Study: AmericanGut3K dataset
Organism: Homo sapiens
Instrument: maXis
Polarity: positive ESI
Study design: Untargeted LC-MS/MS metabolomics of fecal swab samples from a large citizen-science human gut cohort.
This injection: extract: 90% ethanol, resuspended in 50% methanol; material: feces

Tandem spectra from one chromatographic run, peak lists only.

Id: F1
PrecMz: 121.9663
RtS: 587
Mz: [95.060,105.065,121.964]
relInt: [11,10,100]

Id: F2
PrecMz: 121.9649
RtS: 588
Mz: [82.065,121.963]
relInt: [35,100]

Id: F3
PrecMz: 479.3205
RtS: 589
Mz: [80.947,98.983,101.071,104.004,137.129,140.901,142.944,153.059,154.827,193.990,205.884,221.134,311.285,334.976,436.050,476.265,476.356,479.324]
relInt: [3,11,3,2,2,2,3,2,2,2,2,3,2,2,4,2,2,100]

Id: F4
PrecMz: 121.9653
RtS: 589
Mz: [95.059,121.964]
relInt: [19,100]

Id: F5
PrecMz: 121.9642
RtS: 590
Mz: [82.062,121.967]
relInt: [44,100]

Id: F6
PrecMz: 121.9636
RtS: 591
Mz: [95.061,121.966]
relInt: [6,100]

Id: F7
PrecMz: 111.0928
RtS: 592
Mz: [110.072,110.104,111.065,111.090]
relInt: [27,9,32,100]

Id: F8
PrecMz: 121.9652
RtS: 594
Mz: [82.070,83.059,116.908,121.964]
relInt: [13,15,11,100]

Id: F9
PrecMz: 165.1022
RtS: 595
Mz: [83.061,120.008,124.087,125.065,125.082,148.082,149.073]
relInt: [9,4,100,6,6,8,5]

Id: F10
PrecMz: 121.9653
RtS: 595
Mz: [121.966,122.069,122.097]
relInt: [100,28,37]

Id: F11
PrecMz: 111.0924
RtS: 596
Mz: [94.065,111.091]
relInt: [5,100]

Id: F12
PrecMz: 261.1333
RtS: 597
Mz: [90.977,138.100,149.105,150.090,158.960,189.087,222.973,261.130]
relInt: [15,9,6,5,4,7,4,100]

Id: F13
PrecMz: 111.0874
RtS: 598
Mz: [109.040,111.091]
relInt: [6,100]

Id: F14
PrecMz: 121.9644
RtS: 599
Mz: [80.049,92.119,121.966]
relInt: [7,7,100]

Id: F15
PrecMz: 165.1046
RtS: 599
Mz: [84.050,110.070,123.090,124.086,125.077,147.090,148.087]
relInt: [7,5,7,100,8,10,17]

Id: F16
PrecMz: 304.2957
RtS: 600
Mz: [91.055,115.053,139.033,147.012,151.012,155.966,168.030,169.042,212.238,213.240,258.008,304.298]
relInt: [22,9,7,10,10,9,9,17,34,15,12,100]

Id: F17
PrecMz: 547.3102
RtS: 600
Mz: [101.062,162.946,189.014,243.935,255.108,268.922,271.049,286.982,292.967,419.195,477.034,479.329,480.323,544.332,544.393,545.364,545.418,547.312]
relInt: [5,5,6,10,7,5,5,5,6,5,7,100,16,6,7,15,14,36]

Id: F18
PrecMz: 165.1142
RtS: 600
Mz: [124.086,124.112,125.072,131.062,148.087,165.111]
relInt: [100,7,6,6,7,71]

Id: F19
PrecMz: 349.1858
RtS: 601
Mz: [148.982,150.112,151.014,170.071,179.120,226.952,227.198,304.027,307.113,331.150,347.161,347.185,347.346,349.186]
relInt: [6,6,14,11,11,9,7,7,6,6,7,9,17,100]

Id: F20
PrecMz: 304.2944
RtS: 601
Mz: [82.020,87.976,90.978,91.056,104.011,147.015,168.039,170.078,171.997,184.891,190.021,212.234,239.004,250.031,264.987,302.308]
relInt: [38,58,48,100,51,25,24,33,23,23,99,96,33,34,23,42]

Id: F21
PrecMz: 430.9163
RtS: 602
Mz: [80.950,90.973,158.964,165.084,169.034,170.036,190.015,212.043,226.950,360.216,364.995,370.948,381.163,413.330,415.248,428.301,429.277,429.316]
relInt: [8,11,17,8,9,12,10,16,100,11,9,8,13,8,9,44,29,24]

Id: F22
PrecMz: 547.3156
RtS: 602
Mz: [98.976,176.061,211.050,236.070,311.133,347.016,355.189,396.133,414.017,479.028,479.324,480.319,480.941,481.332,497.357,544.845,545.367,547.314]
relInt: [9,7,9,7,8,9,7,9,8,8,100,25,7,13,8,9,36,17]

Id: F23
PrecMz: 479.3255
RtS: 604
Mz: [98.983,104.006,124.937,141.073,242.284,263.146,272.976,293.081,311.136,314.003,332.062,333.128,437.008,453.387,460.113,473.846,476.264,479.322]
relInt: [4,2,11,2,2,2,2,2,6,2,2,3,2,2,2,2,2,100]

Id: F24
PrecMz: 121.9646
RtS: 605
Mz: [121.073,121.965,122.069,122.092]
relInt: [8,100,13,15]

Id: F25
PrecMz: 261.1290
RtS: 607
Mz: [87.977,90.975,104.009,126.025,201.139,202.163,204.151,220.871,261.132]
relInt: [7,15,5,10,7,7,6,4,100]

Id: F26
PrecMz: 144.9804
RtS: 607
Mz: [121.965,131.960,144.981]
relInt: [100,12,33]

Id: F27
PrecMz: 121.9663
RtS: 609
Mz: [83.060,121.965]
relInt: [3,100]

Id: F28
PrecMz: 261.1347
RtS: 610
Mz: [90.961,90.973,125.036,125.091,137.115,165.093,203.109,235.119]
relInt: [60,69,69,100,57,54,74,86]

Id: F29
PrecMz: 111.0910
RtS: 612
Mz: [97.011,111.092]
relInt: [6,100]

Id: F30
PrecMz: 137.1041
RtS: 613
Mz: [96.055,110.078,120.082]
relInt: [85,100,73]

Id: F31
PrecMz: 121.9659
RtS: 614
Mz: [121.880,121.965,122.070,122.094]
relInt: [19,100,28,53]

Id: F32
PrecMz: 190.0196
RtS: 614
Mz: [87.976,104.008,105.006,122.024,125.057,146.055,146.083,147.009,147.055,148.087,165.992,173.028,190.020]
relInt: [38,100,15,10,5,5,8,8,8,10,9,7,22]

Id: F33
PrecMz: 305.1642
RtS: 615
Mz: [91.054,104.006,108.997,146.115,147.011,151.018,168.038,169.006,170.026,190.015,192.146,212.237,236.995,256.053,258.006,258.996,303.038]
relInt: [100,63,15,20,16,37,78,18,38,76,30,67,19,34,71,21,20]

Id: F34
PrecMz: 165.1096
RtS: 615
Mz: [83.058,84.046,96.086,109.079,122.072,124.048,124.085,125.077,131.066,147.091,148.087,149.072,165.113]
relInt: [9,6,9,7,6,8,99,5,10,8,17,9,100]

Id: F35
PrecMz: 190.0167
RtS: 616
Mz: [87.950,87.975,88.972,104.009,107.059,122.016,125.069,130.023,136.083,147.017,148.005,149.109,150.118,162.082,163.098,165.941,165.994,172.088]
relInt: [13,60,12,100,7,18,16,7,7,16,16,10,7,6,18,11,6,31]

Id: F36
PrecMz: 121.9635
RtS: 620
Mz: [121.073,121.964,122.069,122.097]
relInt: [6,100,17,11]

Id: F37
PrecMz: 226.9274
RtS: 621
Mz: [90.976,124.084,132.081,158.963]
relInt: [100,4,4,24]

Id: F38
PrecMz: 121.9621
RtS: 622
Mz: [121.095,121.965,122.095]
relInt: [10,100,12]

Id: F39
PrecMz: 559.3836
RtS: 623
Mz: [87.043,126.064,145.085,158.964,226.953,258.003,281.102,307.969,326.883,355.966,470.919,479.315,485.131,498.942,516.329,536.369,556.373,559.384]
relInt: [18,18,10,15,24,11,10,10,10,12,10,12,11,10,12,23,12,100]

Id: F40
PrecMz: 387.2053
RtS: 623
Mz: [80.947,90.976,147.010,148.942,155.957,184.889,184.980,220.959,242.986,258.038,305.985,319.003,341.183,342.154,342.202,346.976,385.278]
relInt: [60,32,32,25,47,35,42,53,35,44,35,39,25,35,36,44,100]

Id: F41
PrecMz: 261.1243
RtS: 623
Mz: [90.976,124.085,126.030,152.114,170.983,218.018,245.128]
relInt: [100,31,21,21,20,22,18]

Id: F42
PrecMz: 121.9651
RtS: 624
Mz: [94.064,103.955,121.965]
relInt: [6,6,100]

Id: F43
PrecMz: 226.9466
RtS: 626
Mz: [90.975,102.055,158.963,168.036,184.022]
relInt: [100,5,41,5,5]

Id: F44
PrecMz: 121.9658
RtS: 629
Mz: [121.911,121.966,122.095]
relInt: [7,100,22]

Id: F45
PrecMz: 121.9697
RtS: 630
Mz: [82.063]
relInt: [100]

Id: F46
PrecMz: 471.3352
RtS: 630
Mz: [81.043,90.974,104.007,147.013,168.045,170.032,196.112,206.089,223.955,233.024,234.025,266.988,268.066,293.033,335.207,389.022,467.492,468.373]
relInt: [93,62,43,100,79,62,55,52,45,50,69,88,71,48,60,64,52,52]

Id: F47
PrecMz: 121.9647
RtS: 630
Mz: [81.044,121.964]
relInt: [16,100]
